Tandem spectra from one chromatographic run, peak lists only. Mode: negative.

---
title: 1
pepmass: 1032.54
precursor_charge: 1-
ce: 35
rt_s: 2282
masses: [576.28, 577.31, 672.18, 673.25, 684.43, 685.50, 738.28, 739.36, 870.36, 871.44, 900.28, 901.37]
heights: [13, 6, 15, 6, 3, 2, 21, 13, 100, 72, 66, 48]

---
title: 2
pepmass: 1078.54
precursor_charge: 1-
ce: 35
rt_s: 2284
masses: [1030.32, 1032.22]
heights: [5, 100]

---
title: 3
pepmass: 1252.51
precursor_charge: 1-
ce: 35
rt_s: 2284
masses: [870.28, 871.45, 900.36, 901.45, 1030.28, 1031.65, 1032.32, 1033.35, 1204.00]
heights: [14, 4, 9, 4, 10, 20, 100, 44, 2]

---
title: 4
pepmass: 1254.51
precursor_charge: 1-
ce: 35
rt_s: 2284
masses: [870.39, 871.49, 900.44, 901.45, 1030.33, 1032.24, 1033.29, 1034.34]
heights: [10, 3, 6, 3, 4, 100, 47, 10]

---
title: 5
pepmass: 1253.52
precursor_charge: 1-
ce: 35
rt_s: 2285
masses: [870.36, 871.44, 900.31, 901.32, 1030.31, 1032.25, 1033.28, 1034.38]
heights: [10, 3, 7, 2, 6, 100, 32, 7]

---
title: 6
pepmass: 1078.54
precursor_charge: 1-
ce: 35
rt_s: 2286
masses: [1030.34, 1031.60, 1032.34]
heights: [12, 15, 100]

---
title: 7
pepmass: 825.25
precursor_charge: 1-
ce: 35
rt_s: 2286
masses: [300.00, 300.99, 559.16, 591.13, 609.14, 610.18, 723.07, 724.14, 741.04, 742.14]
heights: [11, 7, 2, 6, 6, 3, 63, 20, 100, 27]

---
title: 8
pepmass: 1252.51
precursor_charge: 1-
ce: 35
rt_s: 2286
masses: [868.36, 870.34, 871.45, 900.40, 901.41, 1030.23, 1031.66, 1032.39, 1033.30, 1203.99]
heights: [2, 14, 5, 8, 4, 20, 23, 100, 43, 2]

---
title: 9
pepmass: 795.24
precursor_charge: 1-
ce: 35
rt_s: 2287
masses: [284.09, 285.08, 575.01, 593.23, 659.39, 707.11, 708.10, 725.03, 726.21]
heights: [3, 3, 5, 3, 2, 100, 29, 8, 3]

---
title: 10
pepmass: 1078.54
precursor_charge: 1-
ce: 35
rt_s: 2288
masses: [1030.28, 1031.39, 1032.26]
heights: [19, 20, 100]

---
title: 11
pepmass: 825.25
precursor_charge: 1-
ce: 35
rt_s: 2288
masses: [300.03, 301.04, 559.16, 591.12, 609.14, 705.06, 723.10, 724.13, 741.09, 742.06]
heights: [10, 5, 2, 5, 5, 2, 61, 19, 100, 31]

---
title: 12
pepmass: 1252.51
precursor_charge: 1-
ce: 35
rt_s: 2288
masses: [868.37, 869.74, 870.43, 871.49, 898.35, 900.24, 901.39, 1030.27, 1031.77, 1032.38, 1033.40, 1203.79, 1205.32, 1206.11]
heights: [2, 5, 13, 5, 2, 14, 5, 42, 52, 100, 56, 3, 2, 3]

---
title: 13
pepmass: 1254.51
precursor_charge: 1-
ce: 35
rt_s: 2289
masses: [870.35, 871.38, 900.33, 901.31, 1030.21, 1031.72, 1032.36, 1033.29, 1034.31]
heights: [11, 5, 8, 4, 12, 33, 100, 56, 11]

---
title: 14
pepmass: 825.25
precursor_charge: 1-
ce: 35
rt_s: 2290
masses: [270.98, 300.04, 300.95, 559.09, 591.10, 592.20, 609.01, 610.03, 693.21, 705.18, 723.09, 724.14, 741.08, 742.05, 807.12]
heights: [3, 10, 6, 3, 6, 2, 7, 3, 3, 2, 71, 26, 100, 36, 2]

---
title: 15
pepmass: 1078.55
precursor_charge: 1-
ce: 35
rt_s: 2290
masses: [1030.26, 1031.46, 1032.27]
heights: [26, 21, 100]

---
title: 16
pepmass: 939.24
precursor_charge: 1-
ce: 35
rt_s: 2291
masses: [486.11, 608.98, 728.11, 761.88, 825.23, 826.27, 827.86, 861.07, 869.23, 870.31, 871.30, 879.86, 891.01, 892.16, 892.81, 893.78, 901.14, 920.82]
heights: [10, 8, 6, 10, 79, 9, 18, 7, 15, 18, 26, 13, 60, 36, 100, 7, 26, 10]

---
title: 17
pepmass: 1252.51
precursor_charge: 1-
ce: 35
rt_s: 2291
masses: [868.26, 870.30, 871.41, 898.22, 900.24, 901.34, 1030.26, 1031.37, 1032.27, 1033.26, 1203.91]
heights: [5, 13, 5, 3, 12, 5, 37, 25, 100, 42, 2]

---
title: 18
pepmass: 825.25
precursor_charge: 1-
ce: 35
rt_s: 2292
masses: [300.03, 300.97, 559.17, 591.00, 609.10, 723.09, 724.08, 741.03, 742.03]
heights: [10, 6, 2, 7, 7, 64, 20, 100, 32]

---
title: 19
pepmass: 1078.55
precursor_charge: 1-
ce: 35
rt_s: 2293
masses: [1030.29, 1031.40, 1032.26]
heights: [26, 16, 100]

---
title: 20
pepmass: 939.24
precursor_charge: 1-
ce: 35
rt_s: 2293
masses: [305.96, 714.13, 777.05, 825.16, 826.31, 827.21, 844.47, 851.90, 854.08, 868.93, 875.17, 891.15, 892.02, 892.92, 893.65, 901.31, 905.28, 916.27]
heights: [6, 6, 5, 94, 18, 16, 5, 5, 7, 14, 14, 60, 5, 100, 15, 12, 12, 6]

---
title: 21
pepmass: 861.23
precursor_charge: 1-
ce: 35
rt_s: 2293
masses: [723.02, 814.02, 815.03, 825.13]
heights: [4, 3, 3, 100]

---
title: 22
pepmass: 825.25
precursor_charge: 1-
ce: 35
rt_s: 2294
masses: [271.11, 300.04, 301.11, 591.07, 609.02, 723.04, 724.12, 741.10, 742.17, 807.09]
heights: [2, 10, 5, 4, 7, 65, 22, 100, 31, 2]

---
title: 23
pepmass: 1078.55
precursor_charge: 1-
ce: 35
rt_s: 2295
masses: [1030.30, 1032.16]
heights: [12, 100]

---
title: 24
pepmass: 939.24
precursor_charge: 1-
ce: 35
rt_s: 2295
masses: [701.94, 715.57, 718.86, 734.91, 754.48, 825.03, 826.06, 827.31, 848.52, 869.43, 870.22, 890.23, 891.02, 892.24, 892.96, 893.82, 901.11, 920.60]
heights: [6, 5, 6, 5, 8, 100, 15, 11, 20, 10, 7, 12, 36, 55, 38, 6, 5, 7]

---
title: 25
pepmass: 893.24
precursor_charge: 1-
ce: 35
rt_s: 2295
masses: [707.05, 744.84, 825.09, 826.15, 846.95, 848.08]
heights: [3, 2, 100, 10, 49, 4]

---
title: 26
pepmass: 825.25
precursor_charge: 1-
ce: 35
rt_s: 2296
masses: [271.14, 299.94, 300.86, 559.26, 591.12, 609.10, 723.07, 724.03, 741.06, 742.21, 807.14]
heights: [3, 10, 5, 2, 8, 8, 64, 21, 100, 29, 2]

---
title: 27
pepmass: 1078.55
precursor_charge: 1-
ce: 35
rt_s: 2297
masses: [1030.26, 1031.78, 1032.42]
heights: [10, 29, 100]

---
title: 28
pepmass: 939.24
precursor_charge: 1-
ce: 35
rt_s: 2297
masses: [421.41, 592.18, 708.58, 715.19, 717.15, 791.76, 800.72, 825.13, 825.96, 827.14, 835.04, 840.14, 847.12, 869.49, 870.37, 891.05, 892.12, 892.90]
heights: [3, 4, 3, 3, 4, 3, 3, 100, 13, 4, 5, 3, 3, 9, 8, 31, 23, 47]

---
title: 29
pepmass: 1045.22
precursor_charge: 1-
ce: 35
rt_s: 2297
masses: [632.30, 633.33, 634.32, 799.14, 822.18, 825.06, 837.99, 858.39, 859.30, 886.95, 912.41, 967.10, 967.85, 996.84, 998.95, 1002.02, 1021.90, 1026.92]
heights: [23, 21, 9, 8, 17, 100, 11, 13, 36, 18, 9, 10, 23, 12, 51, 12, 10, 9]

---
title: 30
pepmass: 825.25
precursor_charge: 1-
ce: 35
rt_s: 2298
masses: [271.03, 299.93, 301.03, 559.15, 591.08, 609.06, 693.10, 723.03, 724.02, 741.12, 742.08]
heights: [3, 9, 5, 2, 6, 7, 2, 66, 21, 100, 37]

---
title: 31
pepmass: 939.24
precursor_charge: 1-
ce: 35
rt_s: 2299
masses: [719.09, 723.32, 824.45, 825.14, 826.11, 827.15, 847.04, 853.83, 869.39, 873.52, 890.95, 892.29, 893.02, 895.06, 899.25, 901.12, 916.18, 921.12]
heights: [4, 3, 14, 100, 14, 8, 8, 5, 10, 3, 48, 39, 39, 4, 3, 5, 4, 6]

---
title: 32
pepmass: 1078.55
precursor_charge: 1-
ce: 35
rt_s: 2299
masses: [1030.31, 1032.24]
heights: [5, 100]

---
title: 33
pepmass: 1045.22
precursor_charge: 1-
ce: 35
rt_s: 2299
masses: [631.13, 632.22, 823.25, 825.28, 858.10, 859.10, 882.17, 890.18, 894.34, 900.44, 912.48, 962.70, 968.04, 998.32, 999.26, 1002.05, 1007.73, 1020.83]
heights: [24, 24, 17, 88, 17, 41, 35, 21, 18, 31, 29, 18, 47, 100, 21, 35, 28, 24]

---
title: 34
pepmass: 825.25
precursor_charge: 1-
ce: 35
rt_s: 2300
masses: [271.13, 300.00, 301.09, 558.94, 591.08, 592.12, 609.01, 609.99, 723.05, 724.08, 741.12, 742.12]
heights: [3, 10, 6, 3, 6, 2, 7, 2, 67, 18, 100, 31]

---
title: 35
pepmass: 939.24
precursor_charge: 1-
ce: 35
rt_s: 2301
masses: [591.08, 731.07, 825.23, 826.17, 827.23, 836.83, 846.81, 848.36, 849.04, 864.92, 869.08, 870.07, 891.10, 892.31, 892.98, 914.66, 919.60, 920.94]
heights: [2, 4, 100, 12, 5, 2, 5, 3, 3, 3, 9, 5, 33, 21, 28, 3, 2, 5]

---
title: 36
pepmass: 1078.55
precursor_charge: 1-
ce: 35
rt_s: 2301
masses: [1030.34, 1032.20]
heights: [4, 100]

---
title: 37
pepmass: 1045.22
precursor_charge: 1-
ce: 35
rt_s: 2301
masses: [632.11, 633.14, 684.18, 773.38, 823.07, 824.35, 825.10, 857.36, 858.52, 859.36, 869.77, 883.34, 912.48, 935.08, 980.55, 997.08, 998.99, 1008.59]
heights: [9, 36, 10, 7, 9, 7, 100, 10, 20, 39, 11, 12, 14, 8, 8, 16, 50, 9]

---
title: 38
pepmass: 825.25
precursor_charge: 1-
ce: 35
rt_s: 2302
masses: [300.00, 301.02, 559.00, 591.17, 609.08, 610.11, 723.02, 724.03, 741.04, 742.11]
heights: [9, 5, 2, 7, 7, 2, 65, 21, 100, 29]

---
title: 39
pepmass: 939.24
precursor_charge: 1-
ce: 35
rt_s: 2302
masses: [825.10, 826.08, 827.23, 836.86, 847.81, 849.18, 863.31, 866.43, 869.21, 870.40, 879.01, 888.32, 890.97, 892.20, 893.06, 893.74, 901.38, 922.13]
heights: [100, 25, 10, 2, 3, 4, 2, 2, 13, 11, 3, 3, 47, 32, 50, 2, 3, 3]

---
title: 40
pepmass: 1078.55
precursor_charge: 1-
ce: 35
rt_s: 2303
masses: [917.40, 1032.25]
heights: [2, 100]

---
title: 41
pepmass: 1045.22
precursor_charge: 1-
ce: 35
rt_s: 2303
masses: [633.25, 809.08, 825.11, 857.56, 858.75, 859.83, 861.28, 862.88, 883.44, 894.41, 899.79, 901.12, 967.52, 997.01, 997.87, 998.65, 1002.14, 1026.65]
heights: [20, 9, 100, 7, 21, 10, 6, 6, 6, 6, 6, 9, 8, 11, 5, 20, 9, 17]

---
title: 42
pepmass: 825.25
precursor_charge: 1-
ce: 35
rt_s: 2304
masses: [299.96, 300.95, 591.15, 609.06, 723.03, 724.12, 741.14, 742.14, 807.09]
heights: [11, 6, 6, 6, 69, 22, 100, 35, 2]

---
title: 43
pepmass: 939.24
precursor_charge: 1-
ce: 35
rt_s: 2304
masses: [723.16, 767.06, 802.57, 825.07, 826.18, 827.20, 834.94, 836.87, 843.37, 846.92, 848.01, 871.37, 890.99, 892.17, 892.98, 898.70, 901.03, 919.09]
heights: [6, 3, 7, 100, 21, 5, 5, 5, 4, 14, 5, 9, 24, 34, 40, 4, 4, 4]

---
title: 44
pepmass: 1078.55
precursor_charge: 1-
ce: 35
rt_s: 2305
masses: [917.28, 1030.21, 1031.65, 1032.26]
heights: [4, 3, 8, 100]

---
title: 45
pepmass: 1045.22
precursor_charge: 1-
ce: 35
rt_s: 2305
masses: [632.16, 633.44, 824.23, 825.22, 858.47, 859.29, 887.19, 923.48, 968.01, 969.66, 996.73, 997.87, 998.84, 1001.83, 1005.64, 1010.90, 1025.73, 1028.17]
heights: [27, 17, 18, 100, 11, 40, 17, 11, 41, 16, 33, 20, 68, 21, 18, 12, 15, 24]

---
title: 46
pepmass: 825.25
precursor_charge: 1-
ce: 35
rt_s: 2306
masses: [299.95, 301.04, 559.15, 591.02, 609.08, 693.15, 723.05, 724.15, 741.07, 742.05]
heights: [12, 6, 2, 8, 7, 2, 65, 25, 100, 35]

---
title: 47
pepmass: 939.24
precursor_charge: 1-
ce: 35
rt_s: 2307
masses: [450.90, 554.92, 624.35, 652.06, 825.12, 826.20, 834.91, 846.77, 869.58, 872.05, 885.95, 891.03, 892.18, 892.89, 894.23, 895.07, 916.10, 919.00]
heights: [6, 6, 5, 6, 100, 36, 5, 11, 6, 8, 13, 66, 17, 61, 13, 9, 6, 5]

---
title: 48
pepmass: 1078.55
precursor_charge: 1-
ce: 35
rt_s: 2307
masses: [917.39, 1030.24, 1032.26]
heights: [5, 2, 100]

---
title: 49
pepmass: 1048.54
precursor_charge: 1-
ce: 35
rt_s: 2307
masses: [825.16, 1002.22]
heights: [2, 100]

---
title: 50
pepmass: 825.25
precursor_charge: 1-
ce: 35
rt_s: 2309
masses: [270.97, 300.03, 301.02, 591.19, 609.05, 723.07, 724.14, 741.08, 742.12]
heights: [2, 11, 6, 7, 4, 60, 21, 100, 34]

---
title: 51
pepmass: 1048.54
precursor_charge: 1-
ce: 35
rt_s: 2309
masses: [825.20, 1002.27]
heights: [2, 100]

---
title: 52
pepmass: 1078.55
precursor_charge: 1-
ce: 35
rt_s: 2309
masses: [917.32, 1032.23]
heights: [4, 100]

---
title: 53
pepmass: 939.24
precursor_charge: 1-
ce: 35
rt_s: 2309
masses: [449.97, 802.01, 825.14, 826.20, 827.19, 850.14, 873.00, 877.04, 885.61, 890.78, 892.18, 893.03, 904.89, 907.42, 916.24, 918.96, 921.22, 921.87]
heights: [10, 14, 77, 11, 11, 10, 10, 10, 10, 33, 57, 100, 14, 18, 13, 11, 10, 8]

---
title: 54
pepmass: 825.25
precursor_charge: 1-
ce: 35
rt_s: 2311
masses: [270.97, 300.03, 301.06, 559.16, 591.01, 609.04, 610.14, 723.07, 724.23, 741.07, 742.14]
heights: [3, 9, 6, 2, 7, 7, 2, 67, 23, 100, 36]

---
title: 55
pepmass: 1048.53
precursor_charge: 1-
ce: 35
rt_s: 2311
masses: [1002.26]
heights: [100]

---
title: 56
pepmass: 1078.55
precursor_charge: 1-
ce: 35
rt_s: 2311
masses: [917.44, 1031.77, 1032.41]
heights: [4, 8, 100]

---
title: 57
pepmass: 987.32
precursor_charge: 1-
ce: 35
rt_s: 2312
masses: [723.01, 724.00, 741.11, 742.16]
heights: [12, 3, 100, 30]

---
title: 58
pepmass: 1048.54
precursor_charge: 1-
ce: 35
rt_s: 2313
masses: [1002.26]
heights: [100]

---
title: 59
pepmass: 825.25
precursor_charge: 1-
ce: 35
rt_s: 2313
masses: [270.99, 300.16, 301.00, 591.08, 609.12, 610.04, 693.16, 723.07, 724.11, 741.11, 742.07, 806.99]
heights: [2, 7, 7, 8, 7, 2, 2, 69, 25, 100, 30, 2]

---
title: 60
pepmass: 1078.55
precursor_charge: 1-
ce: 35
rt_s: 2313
masses: [917.38, 1032.25]
heights: [2, 100]

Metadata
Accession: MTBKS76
